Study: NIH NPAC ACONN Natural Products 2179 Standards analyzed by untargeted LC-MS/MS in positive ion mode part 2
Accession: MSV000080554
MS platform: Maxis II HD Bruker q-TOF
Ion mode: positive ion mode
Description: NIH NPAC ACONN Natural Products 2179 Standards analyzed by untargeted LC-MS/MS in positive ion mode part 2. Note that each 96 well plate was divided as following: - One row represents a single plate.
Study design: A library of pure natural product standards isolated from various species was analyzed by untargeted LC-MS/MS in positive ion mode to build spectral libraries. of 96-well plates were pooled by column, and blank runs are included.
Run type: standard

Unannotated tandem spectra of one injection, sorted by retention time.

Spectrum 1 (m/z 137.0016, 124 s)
|m/z|intensità|
|:---|:---|
|74.012|681|
|77.987|2094|
|86.004|2878|
|86.993|10000|
|95.009|6455|
|95.998|6455|
|97.003|1100|
|104.015|5205|
|116.006|1033|
|125.012|1302|

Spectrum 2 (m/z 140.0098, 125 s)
|m/z|intensità|
|:---|:---|
|78.995|1351|
|79.022|2147|
|80.992|1992|
|91.996|1190|
|93.982|1035|
|97.009|10000|
|99.002|6270|
|110.010|2891|
|117.011|1533|
|131.994|1054|

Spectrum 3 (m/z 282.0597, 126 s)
|m/z|intensità|
|:---|:---|
|105.035|10000|
|116.987|3870|
|120.083|2338|
|134.997|3259|
|189.011|2666|
|201.003|2422|
|202.010|2391|
|207.021|2368|
|253.038|2917|
|279.048|2642|

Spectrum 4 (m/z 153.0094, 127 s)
|m/z|intensità|
|:---|:---|
|78.997|2798|
|97.007|10000|
|101.014|3982|
|104.997|2388|
|106.975|2145|
|109.009|4722|
|110.018|5117|
|118.014|3140|
|123.008|2549|
|140.982|3950|

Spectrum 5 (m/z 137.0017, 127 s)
|m/z|intensità|
|:---|:---|
|77.988|2312|
|86.003|3726|
|86.993|7090|
|87.929|521|
|95.009|10000|
|95.999|7290|
|97.004|709|
|104.014|4341|
|108.009|712|
|116.007|1259|

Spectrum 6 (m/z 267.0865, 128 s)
|m/z|intensità|
|:---|:---|
|79.021|1328|
|90.948|751|
|105.035|10000|
|120.942|771|
|123.994|1857|
|134.920|1192|
|144.990|1519|
|150.950|775|
|168.961|2045|
|210.954|778|

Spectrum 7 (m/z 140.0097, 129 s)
|m/z|intensità|
|:---|:---|
|78.998|2001|
|80.991|1278|
|88.992|923|
|92.982|709|
|97.008|10000|
|99.003|2854|
|101.994|1576|
|122.990|698|
|124.965|971|
|129.968|867|

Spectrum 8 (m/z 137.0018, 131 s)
|m/z|intensità|
|:---|:---|
|77.988|2318|
|86.002|1431|
|86.992|9575|
|95.009|6357|
|95.998|10000|
|99.007|936|
|104.015|6924|
|116.007|1537|
|120.963|1012|
|125.011|1477|

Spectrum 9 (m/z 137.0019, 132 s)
|m/z|intensità|
|:---|:---|
|76.997|1241|
|77.988|6055|
|86.003|3723|
|86.992|9473|
|87.998|1742|
|95.009|10000|
|95.998|9717|
|102.954|1948|
|104.014|4890|
|116.006|3560|

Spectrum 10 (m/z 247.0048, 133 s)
|m/z|intensità|
|:---|:---|
|125.002|3350|
|140.995|2734|
|143.013|5400|
|143.983|2698|
|153.893|3032|
|159.009|10000|
|168.990|2456|
|171.905|3921|
|186.929|5479|
|187.003|6147|

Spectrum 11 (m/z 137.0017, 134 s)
|m/z|intensità|
|:---|:---|
|77.985|2554|
|86.007|2094|
|86.993|9883|
|87.927|754|
|95.008|10000|
|95.998|8184|
|104.013|4399|
|116.007|3569|
|120.962|544|
|125.009|725|

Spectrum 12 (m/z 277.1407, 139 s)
|m/z|intensità|
|:---|:---|
|79.016|1715|
|86.003|1564|
|95.007|1801|
|104.014|2910|
|105.043|1835|
|116.007|3958|
|133.065|1635|
|134.979|1470|
|152.989|2537|
|277.143|10000|

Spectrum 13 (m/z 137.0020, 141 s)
|m/z|intensità|
|:---|:---|
|77.987|1871|
|86.003|1267|
|86.993|5449|
|87.937|1099|
|95.009|10000|
|95.999|8276|
|100.001|767|
|104.013|3352|
|105.005|945|
|116.007|1589|

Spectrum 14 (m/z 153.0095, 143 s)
|m/z|intensità|
|:---|:---|
|78.995|4233|
|90.947|2517|
|90.979|2778|
|97.007|10000|
|108.993|1926|
|118.017|3059|
|123.010|7148|
|140.980|7075|
|141.018|2025|
|141.989|4062|

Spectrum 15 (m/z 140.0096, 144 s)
|m/z|intensità|
|:---|:---|
|76.963|1617|
|78.995|2781|
|80.992|3489|
|88.994|1897|
|97.008|10000|
|99.001|5264|
|110.006|4275|
|119.014|2019|
|124.964|1696|
|125.974|3496|

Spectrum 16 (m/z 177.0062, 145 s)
|m/z|intensità|
|:---|:---|
|86.002|2505|
|86.997|1481|
|87.995|1307|
|95.009|10000|
|96.007|4109|
|104.014|4646|
|105.013|1396|
|116.005|2534|
|117.005|2192|
|126.010|1024|

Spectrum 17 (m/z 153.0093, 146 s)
|m/z|intensità|
|:---|:---|
|78.996|4382|
|82.013|997|
|97.008|10000|
|101.015|1056|
|104.994|2368|
|108.991|1249|
|110.016|1553|
|123.009|1882|
|140.980|2686|
|141.987|2460|

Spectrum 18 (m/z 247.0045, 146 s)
|m/z|intensità|
|:---|:---|
|90.904|2064|
|143.014|3081|
|143.985|2091|
|153.895|3101|
|159.007|10000|
|168.917|2886|
|168.991|1814|
|171.906|4187|
|186.929|4666|
|187.003|4412|

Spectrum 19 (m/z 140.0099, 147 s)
|m/z|intensità|
|:---|:---|
|80.995|4204|
|97.006|10000|
|99.003|9189|
|101.994|2462|
|108.996|2357|
|110.012|3904|
|124.968|3948|
|125.002|3542|
|125.974|3242|
|128.960|2764|

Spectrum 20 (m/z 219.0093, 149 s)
|m/z|intensità|
|:---|:---|
|91.051|1216|
|105.069|1105|
|140.996|1323|
|142.980|1037|
|143.983|4719|
|158.956|1122|
|159.007|10000|
|160.009|1021|
|201.000|1370|
|219.009|1010|

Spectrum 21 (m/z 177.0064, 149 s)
|m/z|intensità|
|:---|:---|
|86.002|3291|
|87.001|1130|
|95.009|10000|
|96.010|2861|
|104.015|4624|
|105.012|1940|
|116.006|2974|
|117.001|1588|
|146.009|1328|
|147.006|1506|

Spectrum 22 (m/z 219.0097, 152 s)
|m/z|intensità|
|:---|:---|
|97.009|753|
|99.002|472|
|125.972|1084|
|140.997|1562|
|143.933|1190|
|143.983|2581|
|159.008|10000|
|176.980|714|
|200.996|540|
|219.012|893|

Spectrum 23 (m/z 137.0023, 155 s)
|m/z|intensità|
|:---|:---|
|77.987|2124|
|86.002|2406|
|86.993|5674|
|95.008|10000|
|95.999|7681|
|97.005|1190|
|104.014|2347|
|116.005|1876|
|116.995|1001|
|125.010|1200|

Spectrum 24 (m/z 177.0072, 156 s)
|m/z|intensità|
|:---|:---|
|86.003|3171|
|86.996|1815|
|87.998|1174|
|95.009|10000|
|96.001|2629|
|104.014|6069|
|105.012|1154|
|116.006|1918|
|117.002|1515|
|125.010|1094|

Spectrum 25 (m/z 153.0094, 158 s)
|m/z|intensità|
|:---|:---|
|78.994|2542|
|79.018|1050|
|88.989|1644|
|97.008|10000|
|101.014|2371|
|104.975|1151|
|104.993|3191|
|123.007|1439|
|138.998|1603|
|141.015|1470|

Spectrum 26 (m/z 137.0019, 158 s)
|m/z|intensità|
|:---|:---|
|76.998|1482|
|77.988|2966|
|86.003|3989|
|86.992|10000|
|87.927|947|
|95.010|7705|
|95.999|9980|
|97.004|1305|
|104.013|5464|
|116.006|2146|

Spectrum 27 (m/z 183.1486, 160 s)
|m/z|intensità|
|:---|:---|
|70.954|2869|
|72.079|10000|
|90.946|4524|
|106.926|2649|
|116.906|2454|
|123.996|3235|
|134.918|4033|
|150.948|4204|
|152.930|5527|
|168.961|3394|

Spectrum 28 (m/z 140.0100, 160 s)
|m/z|intensità|
|:---|:---|
|78.996|5767|
|80.990|6743|
|88.991|1547|
|89.994|1743|
|92.994|2051|
|97.007|10000|
|99.001|6294|
|107.961|1360|
|119.013|2073|
|124.965|6108|

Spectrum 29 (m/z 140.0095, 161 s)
|m/z|intensità|
|:---|:---|
|78.996|10000|
|79.021|2091|
|80.991|7363|
|97.007|8423|
|99.001|8193|
|101.995|1978|
|122.950|2262|
|125.974|2842|
|127.987|2808|
|131.997|2920|

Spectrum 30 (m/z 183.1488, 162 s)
|m/z|intensità|
|:---|:---|
|70.956|2729|
|88.968|2800|
|104.984|2629|
|116.911|4680|
|117.972|2507|
|123.992|4502|
|134.921|9790|
|144.988|3635|
|152.933|10000|
|153.994|3560|
